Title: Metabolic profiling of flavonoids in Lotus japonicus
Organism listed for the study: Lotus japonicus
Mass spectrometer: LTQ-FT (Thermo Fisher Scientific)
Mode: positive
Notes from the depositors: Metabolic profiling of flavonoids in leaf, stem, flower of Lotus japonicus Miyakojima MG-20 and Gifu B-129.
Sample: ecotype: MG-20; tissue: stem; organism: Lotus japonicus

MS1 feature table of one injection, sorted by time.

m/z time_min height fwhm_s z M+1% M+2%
478.9885 10.12 5.1e4 56 1 18 -
331.1989 10.19 9.0e4 4 - - -
322.2965 10.19 3.2e4 23 - - -
267.2370 10.19 2.0e4 8 - - -
250.2103 10.21 3.4e4 14 - - -
295.2684 10.24 6.8e4 24 - - -
308.0922 10.24 2.5e4 5 - - -
308.0922 10.30 7.2e4 4 - - -
308.0923 10.35 9.8e4 7 1 10 -
250.2103 10.43 3.6e4 7 - - -
294.2615 10.53 2.4e4 30 - - -
295.2685 10.59 6.7e4 25 - - -
295.9754 10.59 2.3e4 7 - - -
478.9885 10.61 4.5e4 22 1 17 -
250.2104 10.61 3.5e4 9 - - -
482.9835 10.61 2.8e4 23 - - -
409.0210 10.61 2.2e4 4 - - -
252.2179 10.63 1.1e5 21 1 13 -
480.9859 10.63 5.2e4 22 - - -
816.9895 10.63 2.7e4 22 1 28 54
295.9756 10.66 2.1e4 12 - - -
308.0225 10.67 4.1e4 5 - - -
814.9924 10.67 2.6e4 19 - - -
252.2179 10.69 9.8e4 11 1 13 -
250.2104 10.71 3.6e4 6 - - -
823.0398 10.79 2.3e4 27 - - -
404.0366 10.82 1.3e5 29 2 26 -
639.0055 10.82 9.4e4 28 1 18 60
621.0560 10.82 4.6e4 31 1 20 -
643.0009 10.82 3.1e4 28 - - -
407.0386 10.83 2.0e4 30 1 18 -
437.9748 10.85 6.5e4 33 - - -
631.0112 10.85 5.2e4 32 1 21 -
402.0896 10.87 1.2e5 20 - - -
596.0651 10.87 1.1e5 21 2 44 -
265.0929 10.87 3.2e4 9 - - -
385.0630 10.88 5.9e4 14 1 12 -
500.5525 10.90 6.4e4 24 1 8 -
692.0795 10.90 3.2e4 19 2 51 -
831.0345 10.90 2.9e4 23 1 29 52
489.0492 10.91 2.0e4 15 - - -
265.0929 10.93 3.5e4 14 1 13 -
423.0191 10.93 3.3e4 29 - - -
322.2965 10.96 3.2e4 42 - - -
501.0535 10.96 1.9e4 23 - - -
252.2179 10.98 7.2e4 5 - - -
355.9970 10.98 2.6e4 23 - - -
295.2685 11.00 5.6e4 6 1 8 -
250.2104 11.00 4.1e4 19 - - -
448.9738 11.03 8.4e4 36 1 8 60
271.1891 11.04 8.1e4 5 - - -
807.0672 11.04 5.8e4 35 1 28 -
601.0498 11.04 2.3e4 33 - - -
438.9825 11.06 6.7e4 69 - - -
615.0387 11.06 5.9e4 40 - - -
409.0212 11.07 6.3e4 40 - - -
322.2966 11.07 3.6e4 7 - - -
295.2685 11.09 5.5e4 4 1 7 -
252.2179 11.11 8.9e4 7 1 14 -
308.0226 11.11 5.7e4 15 - - -
250.2104 11.15 4.0e4 10 - - -
295.2685 11.17 5.8e4 7 - - -
322.2965 11.19 3.0e4 8 - - -
250.2104 11.25 3.8e4 5 - - -
271.1890 11.30 1.1e5 39 1 13 -
322.2965 11.36 3.2e4 26 - - -
295.9755 11.36 2.1e4 5 - - -
480.9860 11.38 4.4e4 20 - - -
478.9887 11.38 3.6e4 22 1 20 -
814.9927 11.38 2.5e4 27 - - -
482.9835 11.38 2.4e4 19 1 16 30
816.9898 11.38 2.3e4 28 - - -
308.0225 11.39 3.0e4 4 - - -
252.2179 11.41 1.0e5 42 1 14 -
294.2611 11.41 2.2e4 9 - - -
308.0225 11.52 5.0e4 13 - - -
631.0111 11.55 5.3e4 20 1 17 -
692.0793 11.55 2.3e4 14 2 62 -
596.0651 11.57 8.3e4 15 2 46 -
423.0191 11.57 4.0e4 18 1 12 -
402.0896 11.59 1.3e5 16 1 11 -
404.0366 11.59 1.0e5 21 2 25 -
643.0008 11.59 3.0e4 20 - - -
429.0275 11.59 2.6e4 53 - - -
601.0497 11.59 2.3e4 22 1 22 -
823.0396 11.59 2.0e4 19 1 27 -
639.0053 11.60 8.2e4 20 1 19 56
621.0559 11.60 4.2e4 21 - - -
385.0630 11.60 3.0e4 14 - - -
831.0341 11.60 2.6e4 17 1 32 50
381.1343 11.65 1.1e5 14 1 14 -
807.0671 11.65 6.3e4 23 - - -
308.0226 11.68 5.5e4 9 - - -
267.2371 11.71 2.1e4 22 - - -
295.2684 11.83 6.4e4 12 1 8 -
252.2179 11.87 9.5e4 4 - - -
295.2684 11.96 6.1e4 10 - - -
267.2370 11.96 2.4e4 15 - - -
322.2964 11.99 2.3e4 14 - - -
250.2103 12.05 3.5e4 7 - - -
